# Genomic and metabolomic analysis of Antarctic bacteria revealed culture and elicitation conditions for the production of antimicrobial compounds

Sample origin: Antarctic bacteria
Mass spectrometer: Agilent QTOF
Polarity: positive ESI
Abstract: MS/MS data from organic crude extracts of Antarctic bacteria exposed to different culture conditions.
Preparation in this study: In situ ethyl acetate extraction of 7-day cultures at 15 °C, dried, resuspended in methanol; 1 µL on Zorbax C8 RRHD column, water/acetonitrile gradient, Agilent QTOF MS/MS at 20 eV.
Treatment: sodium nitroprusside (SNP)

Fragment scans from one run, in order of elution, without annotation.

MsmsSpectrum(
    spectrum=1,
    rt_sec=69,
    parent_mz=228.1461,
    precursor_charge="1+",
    masses=[72.0326, 112.0593, 115.0138, 158.0525, 162.0712, 169.0455, 173.0539, 174.0382, 175.0566, 186.0160, 186.0347, 186.0970, 188.0858, 189.0753, 200.1062, 201.0894, 202.0710, 202.1029, 210.0577, 210.1326, 211.0511, 213.0321],
    heights=[46, 25, 22, 40, 26, 45, 18, 41, 29, 32, 40, 100, 56, 42, 48, 13, 45, 39, 33, 21, 16, 40]
)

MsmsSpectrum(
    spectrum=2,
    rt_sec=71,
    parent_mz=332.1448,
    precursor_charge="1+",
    masses=[81.0232, 112.0724, 148.0677, 197.0640, 198.0716, 219.0990, 227.0535, 243.0950, 251.1091, 270.0949, 274.0899, 276.1543, 301.1154, 302.1229, 303.1276, 304.0690, 305.0729, 314.1248, 315.1228, 317.0891, 317.1380, 332.1401],
    heights=[29, 2, 2, 1, 2, 4, 2, 3, 2, 2, 2, 2, 1, 2, 3, 2, 2, 4, 4, 1, 3, 100]
)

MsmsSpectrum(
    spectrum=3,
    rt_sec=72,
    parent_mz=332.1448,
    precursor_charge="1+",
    masses=[53.0290, 54.0348, 70.0564, 80.0412, 81.0243, 82.0271, 83.0628, 84.0695, 111.0786, 118.0570, 120.0680, 122.0854, 124.0254, 148.0612, 182.0857, 188.0947, 193.0364, 194.0736, 212.0767, 230.1375, 287.1506, 317.1203],
    heights=[7, 6, 6, 15, 100, 4, 7, 3, 5, 4, 4, 8, 3, 11, 5, 7, 5, 4, 5, 4, 4, 8]
)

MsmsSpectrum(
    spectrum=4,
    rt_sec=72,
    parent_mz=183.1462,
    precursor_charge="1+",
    masses=[51.0136, 55.0090, 55.0464, 70.0561, 77.0281, 79.0253, 91.0438, 94.0551, 112.0160, 113.0190, 114.0175, 114.0386, 115.0428, 117.0458, 128.0515, 129.0545, 131.0594, 138.1187, 141.0545, 142.0374, 157.0696, 168.0554],
    heights=[22, 16, 17, 100, 23, 21, 22, 18, 15, 16, 17, 19, 32, 15, 82, 25, 21, 19, 28, 26, 21, 15]
)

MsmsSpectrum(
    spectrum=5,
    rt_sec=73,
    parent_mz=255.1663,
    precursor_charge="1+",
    masses=[69.0587, 70.0581, 81.0011, 81.0241, 97.0609, 130.1103, 134.0860, 137.0303, 166.1072, 174.0066, 181.0611, 186.0484, 187.0688, 194.1051, 210.0723, 213.0891, 214.1110, 226.0889, 227.1028, 237.1405, 238.1426, 239.0699],
    heights=[23, 49, 33, 85, 56, 100, 40, 24, 48, 35, 48, 21, 62, 33, 27, 25, 42, 41, 70, 34, 22, 26]
)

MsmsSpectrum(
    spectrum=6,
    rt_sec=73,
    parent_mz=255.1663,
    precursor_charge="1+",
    masses=[70.0577, 81.0268, 82.0262, 106.0165, 112.1030, 122.0467, 130.1119, 131.1133, 132.0660, 135.9956, 140.0947, 144.0313, 160.0661, 165.1199, 177.1228, 186.0744, 186.0980, 187.0709, 188.0947, 237.1464, 239.1152, 240.0760],
    heights=[38, 59, 17, 27, 20, 23, 100, 17, 17, 14, 41, 38, 29, 20, 16, 27, 29, 15, 21, 25, 20, 14]
)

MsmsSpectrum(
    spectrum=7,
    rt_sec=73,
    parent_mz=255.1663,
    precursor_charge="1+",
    masses=[53.0319, 55.0439, 70.0568, 81.0265, 89.0266, 98.0479, 104.0209, 110.0831, 128.0520, 134.0453, 135.0779, 136.0495, 144.0686, 152.0530, 159.0788, 163.1053, 171.0667, 172.0909, 182.0717, 186.0783, 197.0815, 238.1040],
    heights=[35, 28, 100, 100, 29, 25, 29, 32, 37, 36, 23, 32, 53, 23, 32, 43, 47, 41, 26, 27, 25, 32]
)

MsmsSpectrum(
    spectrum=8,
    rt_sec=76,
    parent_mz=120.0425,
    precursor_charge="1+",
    masses=[50.0177, 51.0256, 52.0305, 53.0403, 62.0161, 63.0221, 64.0216, 65.0406, 66.0336, 66.0496, 67.0287, 68.0377, 77.0115, 77.0417, 79.0637, 94.0401, 104.0508],
    heights=[5, 55, 8, 9, 9, 3, 35, 100, 6, 9, 15, 11, 10, 27, 2, 3, 9]
)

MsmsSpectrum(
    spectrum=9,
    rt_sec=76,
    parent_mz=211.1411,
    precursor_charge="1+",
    masses=[59.0516, 70.0683, 72.0851, 86.0971, 98.0591, 114.0917, 117.0558, 140.1408, 152.0366, 155.1607, 167.0784, 169.1469, 183.1631, 185.1672],
    heights=[10, 100, 68, 13, 24, 73, 21, 32, 9, 23, 24, 35, 6, 65]
)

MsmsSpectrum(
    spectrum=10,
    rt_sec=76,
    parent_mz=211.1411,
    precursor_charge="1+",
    masses=[70.0667, 71.0690, 72.0473, 72.0827, 86.0652, 86.1007, 103.0599, 105.0719, 114.0947, 118.0667, 121.0680, 122.0842, 123.0720, 124.0756, 127.0875, 138.1263, 151.0596, 151.0916, 154.0771, 155.1653, 156.0881, 183.1524],
    heights=[100, 32, 38, 8, 14, 29, 13, 9, 24, 8, 11, 9, 70, 39, 10, 25, 13, 11, 14, 14, 16, 37]
)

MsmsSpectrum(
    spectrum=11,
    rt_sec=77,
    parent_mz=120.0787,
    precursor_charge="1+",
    masses=[49.9883, 50.9970, 51.9953, 53.0136, 54.0070, 62.9971, 65.0110, 66.0052, 66.9893, 66.9995, 67.0136, 68.0063, 74.9902, 76.0012, 77.0096, 78.0121, 80.0218, 81.0210, 91.0222, 91.0366, 102.0098, 103.0214],
    heights=[7, 100, 3, 22, 6, 4, 74, 3, 4, 4, 2, 3, 3, 3, 89, 9, 1, 4, 12, 4, 8, 1]
)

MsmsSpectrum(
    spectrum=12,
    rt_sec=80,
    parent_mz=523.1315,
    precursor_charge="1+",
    masses=[237.7990, 262.0908, 273.0626, 274.0694, 275.0612, 275.1010, 276.0767, 332.1436, 427.1042, 506.1951, 508.1964, 509.1397, 523.1305],
    heights=[1, 2, 100, 12, 7, 2, 1, 3, 2, 2, 2, 1, 10]
)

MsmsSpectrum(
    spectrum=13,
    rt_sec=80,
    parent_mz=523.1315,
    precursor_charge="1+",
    masses=[81.0305, 84.0822, 179.0280, 198.0898, 204.1065, 254.0887, 258.0655, 266.1367, 273.0602, 274.0691, 275.0772, 276.1401, 285.1122, 295.1712, 301.1196, 304.0292, 341.1523, 354.1686, 369.1540, 376.1472, 378.1172, 411.1493],
    heights=[19, 8, 6, 2, 11, 2, 4, 3, 100, 11, 3, 2, 4, 4, 2, 3, 4, 5, 3, 5, 7, 3]
)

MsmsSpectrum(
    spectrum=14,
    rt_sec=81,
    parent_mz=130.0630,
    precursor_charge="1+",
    masses=[54.9944, 56.0310, 60.0587, 77.0138, 93.0075, 103.0278, 105.0488, 106.0159, 106.0375, 115.0288, 116.0219, 117.0292, 117.0440],
    heights=[38, 33, 37, 36, 55, 22, 43, 63, 100, 21, 65, 17, 10]
)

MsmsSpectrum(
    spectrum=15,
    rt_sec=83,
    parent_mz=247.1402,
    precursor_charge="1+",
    masses=[70.9832, 72.0504, 81.0054, 107.0165, 120.0493, 120.9955, 121.0500, 135.0076, 148.0401, 151.0335, 152.0299, 175.0641, 183.0177, 188.0636, 192.1149, 202.0958, 204.0618, 208.0373, 219.1143, 229.0368, 229.1324, 230.0326],
    heights=[17, 100, 86, 43, 93, 19, 70, 29, 42, 17, 31, 21, 15, 23, 16, 22, 22, 20, 68, 27, 32, 15]
)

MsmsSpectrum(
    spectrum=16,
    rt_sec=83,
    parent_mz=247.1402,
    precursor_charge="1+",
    masses=[69.0278, 81.0042, 91.0367, 100.0447, 110.0247, 120.0470, 121.0532, 123.0089, 147.0240, 150.0538, 151.0390, 161.0301, 172.0488, 175.0507, 176.0730, 186.0530, 203.1199, 204.0910, 205.0854, 206.0475, 206.1025, 221.0547],
    heights=[17, 22, 14, 26, 24, 100, 19, 13, 14, 26, 16, 19, 13, 13, 18, 16, 25, 17, 17, 23, 18, 16]
)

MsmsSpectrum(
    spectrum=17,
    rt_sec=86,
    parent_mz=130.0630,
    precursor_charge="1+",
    masses=[50.0133, 51.0216, 52.0267, 53.0361, 58.0629, 59.0691, 75.0193, 77.0365, 78.0408, 79.0453, 89.0319, 102.0435, 103.0520, 104.0539, 117.0524, 128.0429, 130.0638],
    heights=[4, 53, 4, 2, 4, 1, 2, 100, 11, 2, 2, 5, 8, 1, 1, 2, 2]
)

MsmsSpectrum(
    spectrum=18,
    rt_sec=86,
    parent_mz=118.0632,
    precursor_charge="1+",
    masses=[51.0211, 62.0121, 63.0212, 64.0271, 65.0368, 66.0385, 67.0265, 78.0315, 79.0380, 89.0362, 90.0434, 91.0521, 92.0554, 116.0456, 118.0594],
    heights=[8, 1, 9, 3, 100, 5, 1, 1, 1, 23, 21, 70, 7, 1, 3]
)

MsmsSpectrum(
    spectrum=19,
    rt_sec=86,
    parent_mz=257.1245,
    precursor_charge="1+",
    masses=[81.0336, 82.0355, 84.9551, 86.0899, 123.0607, 178.0798, 186.0879, 196.0711, 199.0821, 212.0753, 216.0945, 217.1015, 218.1182, 226.0872, 227.1222, 229.1285, 230.1383, 231.1049, 239.1039, 240.0920, 243.1105, 257.1238],
    heights=[16, 8, 4, 6, 4, 4, 6, 3, 5, 5, 5, 6, 5, 6, 9, 30, 9, 4, 6, 4, 4, 100]
)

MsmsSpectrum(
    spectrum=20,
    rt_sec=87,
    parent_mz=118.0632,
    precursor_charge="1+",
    masses=[65.0366, 66.0385, 77.0331, 80.0456, 90.0401, 91.0502, 92.0529, 94.0559, 102.0396, 103.0489, 118.0611],
    heights=[16, 2, 10, 3, 1, 100, 13, 3, 3, 8, 83]
)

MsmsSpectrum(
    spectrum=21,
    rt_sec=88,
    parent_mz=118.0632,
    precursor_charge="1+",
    masses=[50.0100, 51.0188, 58.0598, 62.0133, 63.0201, 64.0305, 65.0352, 66.0394, 67.0248, 77.0334, 78.0331, 89.0339, 90.0423, 91.0479, 92.0521, 104.0421, 116.0468],
    heights=[3, 16, 3, 6, 9, 3, 100, 6, 5, 15, 6, 27, 12, 32, 3, 2, 3]
)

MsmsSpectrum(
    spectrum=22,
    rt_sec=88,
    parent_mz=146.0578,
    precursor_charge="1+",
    masses=[65.0375, 91.0523, 103.0489, 106.0621, 117.0487, 118.0611, 118.1040, 120.9663, 130.0590, 133.0066],
    heights=[3, 9, 7, 5, 3, 100, 1, 5, 3, 2]
)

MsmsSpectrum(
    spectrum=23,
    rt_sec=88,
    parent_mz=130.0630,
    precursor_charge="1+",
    masses=[51.0197, 52.0260, 58.0611, 59.0729, 74.9676, 77.0345, 79.0496, 89.0298, 102.0405, 103.0486, 104.0515, 117.0512, 128.0527],
    heights=[67, 1, 14, 5, 1, 100, 9, 4, 7, 2, 4, 4, 5]
)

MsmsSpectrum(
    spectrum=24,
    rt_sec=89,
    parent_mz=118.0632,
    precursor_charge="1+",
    masses=[50.9959, 53.0110, 58.0397, 59.0451, 62.8996, 65.0114, 66.0145, 77.0098, 78.0129, 79.0224, 80.0233, 91.0238, 92.0232, 93.0405, 94.0089, 94.0376, 102.0197, 103.0237, 104.0270],
    heights=[1, 2, 2, 5, 1, 12, 3, 33, 9, 2, 3, 47, 6, 9, 4, 3, 2, 100, 9]
)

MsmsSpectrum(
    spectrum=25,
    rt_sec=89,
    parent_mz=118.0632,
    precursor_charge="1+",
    masses=[49.9913, 50.9982, 52.0013, 53.0132, 65.0113, 66.9993, 73.9881, 77.0107, 78.0129, 89.0084, 90.0145, 91.0241, 92.0266, 102.0175, 103.0219, 104.0209],
    heights=[2, 62, 5, 1, 45, 2, 2, 100, 7, 4, 4, 28, 3, 3, 5, 3]
)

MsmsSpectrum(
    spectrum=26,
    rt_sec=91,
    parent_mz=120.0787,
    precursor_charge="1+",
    masses=[50.9974, 53.0116, 54.0187, 55.0271, 65.0102, 65.9531, 66.0166, 67.0008, 67.0116, 67.0241, 77.0096, 78.0030, 78.0133, 79.0257, 80.0218, 81.0215, 91.0229, 92.0227, 94.0072, 94.0374, 103.0228, 107.0365],
    heights=[69, 100, 6, 16, 32, 3, 5, 23, 15, 6, 68, 8, 6, 3, 65, 6, 15, 14, 2, 3, 4, 8]
)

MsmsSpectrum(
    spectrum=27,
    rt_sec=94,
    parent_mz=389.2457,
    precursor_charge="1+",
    masses=[81.0307, 111.0761, 147.0446, 175.0764, 191.0550, 191.1149, 222.0806, 266.2096, 272.0923, 276.1101, 280.1004, 281.0864, 292.1437, 310.1235, 322.1167, 350.0869, 354.1474, 361.0979, 371.1552, 371.1880, 373.2231, 389.2486],
    heights=[1, 3, 1, 4, 2, 2, 1, 1, 2, 1, 1, 2, 2, 1, 1, 2, 2, 2, 1, 2, 1, 100]
)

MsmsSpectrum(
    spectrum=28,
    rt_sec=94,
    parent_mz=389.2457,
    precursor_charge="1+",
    masses=[53.0359, 68.0452, 81.0313, 84.0804, 105.0696, 109.0805, 110.0558, 120.0018, 149.0868, 150.0590, 170.0783, 178.0777, 189.0883, 195.0983, 227.0657, 229.0909, 238.1458, 248.0858, 276.1044, 293.0714, 306.1903, 333.2134],
    heights=[8, 9, 100, 7, 8, 9, 6, 8, 6, 5, 5, 6, 8, 10, 8, 11, 12, 16, 7, 6, 5, 9]
)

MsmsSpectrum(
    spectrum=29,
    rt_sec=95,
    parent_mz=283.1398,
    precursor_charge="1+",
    masses=[52.9984, 81.0301, 82.0312, 85.0267, 114.0510, 129.9774, 137.0614, 160.0711, 203.0697, 203.1122, 204.1169, 205.1318, 219.8944, 240.1302, 242.1125, 243.1086, 257.0895, 258.1442, 267.1386, 268.9947, 275.1008, 283.1393],
    heights=[2, 59, 4, 1, 3, 1, 2, 1, 2, 2, 1, 1, 3, 3, 2, 1, 1, 1, 1, 1, 2, 100]
)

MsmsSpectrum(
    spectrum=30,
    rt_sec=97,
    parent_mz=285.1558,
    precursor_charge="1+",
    masses=[81.0318, 82.0354, 183.1069, 203.1143, 204.1147, 218.0735, 224.1006, 242.1158, 252.1064, 269.0888, 270.0882, 270.1445, 285.1582],
    heights=[28, 3, 2, 2, 3, 1, 1, 2, 3, 1, 2, 2, 100]
)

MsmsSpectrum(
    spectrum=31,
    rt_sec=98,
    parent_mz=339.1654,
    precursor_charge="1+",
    masses=[53.0371, 81.0313, 82.0374, 148.0414, 174.0880, 184.0679, 195.0887, 196.1568, 202.1154, 211.0902, 223.0766, 229.0963, 230.0964, 242.1324, 253.1349, 256.1332, 258.1347, 259.1380, 269.1331, 271.1461, 322.1456, 339.1696],
    heights=[5, 100, 6, 6, 5, 4, 5, 5, 5, 5, 5, 6, 10, 5, 6, 7, 29, 7, 6, 6, 5, 80]
)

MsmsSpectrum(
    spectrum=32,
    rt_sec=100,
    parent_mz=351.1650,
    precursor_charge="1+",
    masses=[81.0332, 85.0253, 112.0716, 154.0837, 192.0668, 199.1123, 209.1404, 225.0976, 227.1147, 228.1183, 238.1549, 248.0854, 252.1538, 258.1033, 264.1016, 269.1234, 270.1308, 273.1523, 306.0831, 309.1745, 323.1667, 351.1646],
    heights=[100, 9, 10, 6, 8, 8, 9, 12, 39, 10, 9, 6, 12, 7, 26, 6, 29, 7, 8, 6, 13, 39]
)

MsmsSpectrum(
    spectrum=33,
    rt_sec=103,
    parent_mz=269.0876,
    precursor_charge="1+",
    masses=[136.0398, 157.0577, 162.0563, 167.0556, 190.0837, 197.0850, 206.0866, 216.0525, 223.0832, 223.1057, 224.1366, 227.0711, 241.1121, 242.1125, 243.0872, 251.0803, 252.0954, 253.0820, 254.0804, 254.1242, 255.0897, 269.0895],
    heights=[1, 2, 2, 4, 1, 3, 1, 3, 9, 3, 3, 3, 3, 7, 2, 18, 2, 3, 6, 2, 1, 100]
)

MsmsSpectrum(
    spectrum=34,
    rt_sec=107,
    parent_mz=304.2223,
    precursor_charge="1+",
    masses=[81.0308, 89.0400, 111.0427, 122.0558, 137.0854, 144.0742, 145.0679, 194.1097, 216.0737, 217.1784, 219.1488, 225.1392, 226.1653, 248.1035, 260.0909, 262.0709, 262.9210, 286.1643, 287.0892, 287.1075, 287.1661, 304.2253],
    heights=[41, 7, 15, 11, 11, 9, 8, 10, 18, 11, 14, 10, 8, 11, 19, 7, 13, 8, 16, 8, 10, 100]
)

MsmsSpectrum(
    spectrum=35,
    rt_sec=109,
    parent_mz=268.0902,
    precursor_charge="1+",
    masses=[81.0305, 83.0472, 114.0524, 115.0756, 117.0648, 152.0551, 163.9747, 171.0280, 193.0704, 198.1154, 208.0970, 212.0712, 213.1312, 224.1408, 226.1027, 226.1501, 237.0897, 240.1395, 242.1100, 243.2089, 250.1003, 254.0968],
    heights=[98, 32, 80, 40, 62, 51, 50, 43, 27, 72, 31, 44, 26, 26, 46, 44, 27, 47, 29, 42, 100, 44]
)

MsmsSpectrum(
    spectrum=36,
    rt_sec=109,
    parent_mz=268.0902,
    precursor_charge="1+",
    masses=[81.0330, 95.0471, 114.0432, 121.0222, 131.0676, 149.1020, 151.0814, 152.0575, 156.0976, 163.9785, 182.0939, 194.0902, 198.0944, 199.0739, 206.0532, 225.1349, 236.1651, 239.0659, 242.1208, 252.1348, 252.9724, 254.9628],
    heights=[100, 30, 15, 11, 10, 12, 10, 20, 14, 20, 10, 14, 10, 12, 11, 24, 14, 18, 13, 40, 11, 11]
)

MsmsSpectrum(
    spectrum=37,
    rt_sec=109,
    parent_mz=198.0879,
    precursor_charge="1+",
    masses=[80.0444, 86.0918, 100.0726, 107.0454, 131.0778, 132.0993, 137.0546, 141.0721, 142.0472, 144.0859, 145.0824, 154.1566, 156.0761, 158.0949, 159.0278, 170.0517, 170.0924, 171.0499, 180.0746, 182.0562, 186.0811, 198.0917],
    heights=[7, 13, 16, 6, 9, 10, 6, 7, 12, 6, 8, 12, 20, 10, 6, 4, 4, 19, 5, 8, 14, 100]
)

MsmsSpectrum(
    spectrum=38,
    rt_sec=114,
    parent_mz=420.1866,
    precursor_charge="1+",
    masses=[81.0361, 82.0375, 177.0611, 192.1022, 202.0823, 223.2343, 240.1087, 258.1208, 259.1265, 259.1494, 309.1177, 309.1459, 322.1396, 332.1498, 339.1572, 340.1580, 341.1605, 342.1439, 347.1448, 374.2075, 376.8212, 405.2876],
    heights=[24, 6, 4, 4, 9, 3, 22, 58, 6, 4, 3, 4, 5, 6, 100, 35, 5, 4, 4, 4, 3, 4]
)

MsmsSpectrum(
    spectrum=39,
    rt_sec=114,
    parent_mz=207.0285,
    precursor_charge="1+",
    masses=[73.0471, 106.0278, 107.0714, 113.0284, 115.0465, 119.0336, 122.0186, 123.0511, 124.0739, 135.0479, 136.0384, 139.0590, 147.0653, 148.9592, 164.1366, 190.0703, 190.1239, 191.0004, 191.0857, 192.0014, 193.0013, 207.0305],
    heights=[15, 4, 5, 7, 7, 6, 5, 8, 7, 4, 7, 5, 7, 5, 5, 6, 6, 85, 10, 22, 9, 100]
)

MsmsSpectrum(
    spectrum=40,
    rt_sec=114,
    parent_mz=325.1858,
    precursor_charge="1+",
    masses=[81.0335, 86.1013, 130.0675, 160.0803, 180.1029, 211.1061, 217.0970, 232.1144, 238.9792, 243.1455, 267.1138, 271.0954, 281.1095, 282.1423, 283.1372, 297.1655, 307.1058, 307.2275, 309.3155, 310.1490, 311.0998, 325.1886],
    heights=[9, 2, 3, 1, 1, 3, 3, 3, 3, 2, 3, 1, 2, 2, 3, 5, 1, 7, 2, 3, 2, 100]
)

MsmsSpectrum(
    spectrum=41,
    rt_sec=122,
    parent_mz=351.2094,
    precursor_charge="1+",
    masses=[81.0344, 154.0836, 176.0761, 203.0493, 220.1807, 227.1243, 250.0581, 334.1512, 351.2131],
    heights=[1, 1, 2, 4, 4, 2, 1, 3, 100]
)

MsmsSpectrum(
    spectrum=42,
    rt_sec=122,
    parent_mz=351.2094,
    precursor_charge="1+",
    masses=[53.0364, 69.0668, 81.0328, 82.0353, 102.0927, 115.0522, 123.0441, 124.0752, 125.9777, 131.0558, 143.0688, 148.0837, 152.0649, 153.0685, 197.0957, 263.1071, 272.1400, 275.0755, 277.1024, 281.0880, 281.1675, 286.0869],
    heights=[13, 21, 100, 23, 12, 24, 19, 19, 16, 28, 14, 14, 20, 15, 32, 17, 29, 12, 12, 17, 22, 14]
)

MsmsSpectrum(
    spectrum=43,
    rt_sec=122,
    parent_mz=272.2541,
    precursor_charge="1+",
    masses=[57.0354, 57.0664, 72.0783, 81.0342, 91.0523, 105.0703, 121.0669, 133.1029, 152.1146, 164.1091, 185.1040, 187.1418, 190.0803, 214.1173, 218.0792, 219.1435, 244.0957, 246.1095, 254.1116, 254.2479, 255.2578, 256.2636],
    heights=[17, 22, 13, 13, 8, 10, 15, 9, 8, 11, 23, 10, 16, 10, 15, 9, 9, 10, 18, 100, 28, 11]
)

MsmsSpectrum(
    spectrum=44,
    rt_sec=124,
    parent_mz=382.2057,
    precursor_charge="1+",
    masses=[81.0384, 95.0552, 109.8939, 121.0687, 147.0465, 152.0751, 159.0643, 202.0938, 204.1059, 215.0774, 227.0619, 232.1317, 237.1713, 262.0862, 280.0985, 304.1583, 327.1423, 337.2299, 352.1539, 353.1540, 366.0827, 366.1714],
    heights=[100, 39, 18, 21, 58, 21, 18, 25, 23, 29, 23, 51, 22, 24, 18, 21, 24, 24, 31, 30, 28, 21]
)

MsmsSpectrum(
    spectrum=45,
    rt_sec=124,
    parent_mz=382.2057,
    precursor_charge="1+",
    masses=[69.0358, 81.0390, 95.0529, 105.0792, 107.0709, 124.0764, 147.0476, 159.0375, 178.1286, 181.0117, 205.1345, 231.1139, 242.1280, 248.1291, 266.0784, 281.0546, 284.1686, 286.1895, 299.1732, 301.1560, 346.1379, 352.2009],
    heights=[10, 100, 10, 13, 13, 13, 18, 12, 11, 11, 13, 13, 10, 23, 10, 12, 11, 14, 10, 15, 12, 12]
)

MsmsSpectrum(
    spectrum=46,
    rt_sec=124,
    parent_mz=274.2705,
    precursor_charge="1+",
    masses=[81.0385, 99.0854, 100.0800, 121.0296, 123.0493, 125.1035, 134.0378, 147.1061, 160.1137, 161.0994, 177.0456, 179.1096, 181.0508, 205.1129, 205.1292, 206.0872, 219.1157, 228.0896, 236.1215, 245.1045, 248.9066, 257.2176],
    heights=[100, 25, 13, 28, 32, 21, 21, 15, 20, 16, 14, 29, 26, 14, 13, 19, 15, 16, 15, 26, 13, 27]
)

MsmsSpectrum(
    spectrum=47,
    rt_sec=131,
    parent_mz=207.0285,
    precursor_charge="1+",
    masses=[73.0452, 75.0259, 82.0535, 94.0650, 98.0591, 117.0518, 117.9695, 118.9966, 130.0262, 132.9284, 133.0142, 133.0924, 135.0270, 174.9716, 181.0822, 182.0774, 189.0196, 190.0147, 191.0000, 192.0016, 192.9764, 192.9992],
    heights=[36, 6, 4, 7, 8, 4, 4, 7, 10, 7, 6, 3, 3, 3, 16, 5, 3, 4, 100, 32, 8, 13]
)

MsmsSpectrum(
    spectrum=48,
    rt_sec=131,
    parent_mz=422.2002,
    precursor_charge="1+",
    masses=[60.0825, 134.0625, 184.0398, 212.0818, 218.0756, 221.1102, 233.0741, 257.0974, 275.0691, 282.1119, 284.0630, 290.0059, 312.2369, 352.1358, 354.2483, 356.0814, 356.1418, 366.0328, 406.2078, 407.3314, 407.3608, 408.3365],
    heights=[38, 48, 31, 30, 47, 28, 59, 27, 51, 74, 32, 28, 50, 29, 28, 52, 34, 53, 28, 100, 45, 34]
)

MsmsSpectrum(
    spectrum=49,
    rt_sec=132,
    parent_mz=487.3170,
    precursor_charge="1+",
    masses=[81.0325, 111.0817, 151.0743, 161.0579, 226.0419, 246.0695, 295.1430, 296.1712, 315.1447, 335.9593, 346.1904, 348.1238, 370.1209, 375.1786, 377.1778, 379.1533, 406.2194, 420.3132, 428.1491, 435.1490, 450.1394, 487.3228],
    heights=[2, 1, 1, 2, 3, 2, 1, 1, 2, 1, 1, 1, 1, 1, 1, 1, 1, 2, 1, 8, 1, 100]
)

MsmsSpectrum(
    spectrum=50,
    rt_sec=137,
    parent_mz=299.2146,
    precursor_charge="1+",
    masses=[97.0629, 100.0734, 104.0733, 107.0837, 140.0518, 172.1118, 176.1030, 232.1682, 236.1071, 240.2642, 241.1873, 243.1416, 244.1170, 280.8088, 282.1548, 282.2793, 283.0535, 283.2807, 284.2090],
    heights=[2, 15, 5, 7, 7, 3, 5, 6, 3, 2, 15, 1, 3, 3, 5, 100, 7, 27, 1]
)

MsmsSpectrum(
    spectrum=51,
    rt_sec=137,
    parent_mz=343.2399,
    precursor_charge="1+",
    masses=[87.0421, 116.0580, 123.0479, 179.1393, 204.0982, 207.1069, 216.1521, 220.1707, 233.0943, 246.0457, 253.0905, 271.1012, 276.1526, 279.1445, 285.1576, 290.1798, 299.0046, 326.1846, 326.9781, 327.0907, 343.2436],
    heights=[6, 4, 5, 2, 9, 4, 7, 4, 15, 4, 8, 11, 3, 6, 6, 4, 3, 4, 5, 3, 100]
)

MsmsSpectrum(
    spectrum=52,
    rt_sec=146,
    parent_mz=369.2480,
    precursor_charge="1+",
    masses=[75.0417, 81.0351, 90.0894, 133.0932, 148.0736, 158.1019, 166.1296, 179.1026, 211.1418, 254.1145, 266.9892, 271.1937, 298.1320, 306.1921, 353.1609, 355.0675, 369.2498],
    heights=[2, 4, 3, 6, 8, 5, 2, 3, 2, 8, 1, 6, 5, 5, 3, 9, 100]
)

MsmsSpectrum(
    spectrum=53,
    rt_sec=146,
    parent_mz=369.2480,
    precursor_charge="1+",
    masses=[57.0319, 73.0481, 81.0352, 90.0941, 123.0880, 168.0740, 197.0700, 236.1070, 240.0928, 256.1251, 256.2188, 266.9218, 281.0518, 282.1632, 283.0491, 299.1905, 328.1912, 342.2007, 351.2920, 353.1667, 354.3057, 369.2497],
    heights=[6, 44, 100, 13, 12, 9, 10, 8, 5, 8, 7, 8, 10, 9, 10, 7, 10, 7, 4, 7, 6, 100]
)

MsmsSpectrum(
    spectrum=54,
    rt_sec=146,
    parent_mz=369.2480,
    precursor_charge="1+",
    masses=[55.0527, 73.0473, 81.0342, 112.0182, 117.0583, 129.0691, 131.0402, 140.0705, 159.0981, 175.0774, 193.0830, 198.0905, 203.1152, 203.1397, 247.0946, 250.9765, 259.1382, 266.9970, 267.1081, 267.1470, 329.1896, 356.2057],
    heights=[12, 13, 100, 13, 8, 12, 7, 16, 12, 7, 12, 8, 16, 9, 7, 11, 14, 8, 12, 8, 7, 28]
)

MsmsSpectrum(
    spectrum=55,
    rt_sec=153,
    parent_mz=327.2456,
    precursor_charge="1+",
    masses=[81.0464, 133.0970],
    heights=[100, 35]
)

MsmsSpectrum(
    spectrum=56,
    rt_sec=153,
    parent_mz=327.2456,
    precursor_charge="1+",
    masses=[89.0759, 169.0460, 269.1209, 298.1932, 312.3402],
    heights=[100, 34, 83, 80, 30]
)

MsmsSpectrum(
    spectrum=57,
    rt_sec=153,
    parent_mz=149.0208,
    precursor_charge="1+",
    masses=[53.0530, 65.0538, 66.0560, 67.0686, 81.0483, 93.0510, 94.0538, 96.0705, 121.0466, 122.0583],
    heights=[8, 100, 11, 8, 5, 49, 3, 3, 34, 2]
)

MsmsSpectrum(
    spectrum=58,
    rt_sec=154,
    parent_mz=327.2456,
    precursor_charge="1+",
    masses=[81.0319, 107.0570, 148.1199, 175.1550, 216.1045, 257.2576, 268.2961, 282.1930, 310.3132, 310.6792, 311.3073, 327.2468],
    heights=[3, 3, 1, 5, 2, 5, 2, 4, 18, 1, 4, 100]
)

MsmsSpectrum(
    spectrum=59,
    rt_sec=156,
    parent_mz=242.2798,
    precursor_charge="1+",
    masses=[55.0555, 56.0586, 57.0716, 77.0028, 95.0513, 105.0665, 107.0828, 116.0465, 143.0716, 153.0649, 180.0772, 185.0918, 226.0830, 228.0806],
    heights=[100, 45, 60, 34, 6, 10, 30, 23, 26, 18, 21, 19, 5, 21]
)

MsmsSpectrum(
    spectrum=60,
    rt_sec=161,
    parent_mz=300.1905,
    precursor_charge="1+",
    masses=[71.0888, 95.0817, 105.0321, 115.0519, 132.0473, 136.1080, 137.1133, 158.0561, 168.0817, 170.0623, 171.0968, 174.0900, 196.0738, 196.1059, 197.0753, 211.0966, 214.0923, 224.1030, 236.1045, 256.1355, 257.1278, 258.1060],
    heights=[63, 69, 36, 53, 49, 96, 41, 42, 44, 43, 42, 67, 100, 50, 54, 40, 47, 36, 61, 38, 51, 91]
)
